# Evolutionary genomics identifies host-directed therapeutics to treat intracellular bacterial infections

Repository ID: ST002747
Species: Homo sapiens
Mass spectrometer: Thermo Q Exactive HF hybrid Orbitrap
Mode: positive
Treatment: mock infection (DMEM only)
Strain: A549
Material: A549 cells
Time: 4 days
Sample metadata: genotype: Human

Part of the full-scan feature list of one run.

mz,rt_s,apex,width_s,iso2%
224.149,75,4.6e5,3,-
207.123,75,3.8e5,2,-
77.039,75,3.2e5,3,-
268.027,75,2.8e5,2,-
268.175,76,1.1e6,2,-
298.186,76,4.1e5,2,-
141.952,76,3.3e5,6,-
142.086,76,5.9e5,2,-
184.989,76,5.3e5,7,-
305.918,76,5.2e5,2,-
275.982,76,3.4e5,2,-
104.071,77,2.7e6,3,-
270.191,77,1.0e6,2,-
264.892,77,9.3e5,2,-
410.822,77,4.6e5,2,-
187.096,77,3.3e5,6,-
253.165,77,3.3e5,2,-
258.206,77,2.8e5,2,-
185.092,77,2.8e5,3,-
179.110,77,4.7e5,2,-
220.154,77,2.5e5,2,-
151.075,77,2.5e5,3,-
80.049,77,2.3e6,6,-
253.027,77,2.2e6,2,-
212.000,77,2.1e6,2,-
357.930,77,1.4e6,2,-
215.979,77,8.5e5,2,-
142.991,77,7.6e5,6,-
203.164,77,5.9e5,4,-
216.159,77,4.8e5,2,-
168.011,77,4.6e5,2,-
351.950,77,4.4e5,2,-
145.054,77,3.8e5,2,-
185.154,77,3.7e5,3,-
345.220,77,3.6e5,2,-
146.118,77,2.9e5,2,-
182.970,77,2.7e5,4,-
202.123,77,2.6e5,12,-
116.071,78,2.9e6,2,-
176.092,78,1.0e6,2,-
